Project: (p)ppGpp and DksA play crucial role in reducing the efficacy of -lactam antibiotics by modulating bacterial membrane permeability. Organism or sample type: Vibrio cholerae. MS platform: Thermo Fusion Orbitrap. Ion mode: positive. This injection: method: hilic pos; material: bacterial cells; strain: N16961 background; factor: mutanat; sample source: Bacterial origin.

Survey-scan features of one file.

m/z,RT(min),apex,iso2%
368.8620,10.16,4.7e3,-
331.0449,10.16,4.5e3,-
421.3225,10.16,4.4e3,-
195.1228,10.19,8.1e3,-
122.0813,10.22,5.1e4,-
336.7878,10.22,4.6e3,-
218.0336,10.22,4.5e3,-
171.1492,10.25,5.1e4,-
568.6352,10.28,5.6e3,-
386.6939,10.31,7.9e3,-
394.3469,10.31,6.0e3,-
326.7379,10.34,1.3e4,-
188.1758,10.34,1.1e4,-
144.1020,10.34,4.5e3,-
203.0811,10.37,8.3e3,-
406.7436,10.37,5.9e3,-
586.6537,10.37,5.4e3,-
118.0686,10.37,4.5e3,-
252.9189,10.37,4.5e3,-
250.8653,10.40,1.0e4,-
534.7031,10.40,5.4e3,-
152.1282,10.40,4.5e3,-
252.8055,10.42,7.4e3,-
318.8427,10.48,5.5e3,-
470.5792,10.51,7.1e3,-
276.2534,10.51,6.8e3,-
200.1838,10.51,5.0e3,-
197.1536,10.51,4.4e3,-
98.0714,10.54,5.6e3,-
560.6299,10.54,5.3e3,-
179.1278,10.54,4.4e3,-
508.6792,10.57,5.8e3,-
277.2653,10.60,2.3e4,-
610.6331,10.63,5.3e3,-
436.6471,10.63,4.8e3,-
306.2720,10.63,4.8e3,-
292.7980,10.66,8.5e3,-
408.7229,10.66,8.0e3,-
668.5917,10.66,4.7e3,-
175.1329,10.69,1.0e4,-
124.0244,10.69,4.9e3,-
188.1281,10.69,4.8e3,-
347.3158,10.72,4.6e3,-
378.6809,10.75,5.6e3,-
526.6509,10.75,5.4e3,-
289.1412,10.75,5.0e3,-
370.7199,10.75,4.7e3,-
584.6092,10.78,5.9e3,-
454.6053,10.78,5.3e3,-
227.2006,10.78,5.2e3,-
300.8117,10.78,5.1e3,-
169.1224,10.78,4.6e3,-
269.2476,10.78,4.4e3,-
382.6989,10.81,1.1e4,-
371.1013,10.81,4.4e3,-
252.9189,10.84,5.2e3,-
138.9195,10.84,4.7e3,-
484.5560,10.87,5.6e3,-
171.1017,10.87,4.5e3,-
537.1658,10.90,6.9e3,-
185.1173,10.93,4.8e3,-
458.6290,10.96,7.6e3,-
276.2532,10.96,7.2e3,-
266.8392,10.96,5.5e3,-
145.1336,11.02,4.7e3,-
200.1726,11.02,4.5e3,-
316.7856,11.04,4.7e3,-
372.3191,11.07,6.2e3,-
209.1536,11.07,5.4e3,-
320.3160,11.10,6.2e3,-
306.7400,11.10,5.9e3,-
598.7011,11.10,5.3e3,-
538.1626,11.10,4.7e3,-
287.7798,11.13,4.4e3,-
204.2264,11.16,5.4e3,-
658.5416,11.16,4.9e3,-
450.6161,11.16,4.8e3,-
280.2758,11.16,4.5e3,-
141.0053,11.19,4.4e3,-
324.7405,11.22,1.5e4,-
203.0811,11.22,9.3e3,-
351.3299,11.22,5.3e3,-
421.3223,11.22,5.0e3,-
115.0503,11.22,4.9e3,-
442.6549,11.22,4.6e3,-
200.1839,11.22,4.4e3,-
534.7031,11.25,5.3e3,-
586.6537,11.25,5.0e3,-
398.6440,11.25,4.5e3,-
388.7202,11.28,6.3e3,-
520.6295,11.28,4.4e3,-
306.7744,11.31,1.3e4,-
268.8314,11.31,9.2e3,-
482.6555,11.31,5.1e3,-
116.0530,11.31,4.6e3,-
408.7411,11.31,4.6e3,-
337.3142,11.34,9.2e3,-
202.1437,11.34,4.6e3,-
102.0551,11.37,4.6e3,-
207.1743,11.37,4.4e3,-
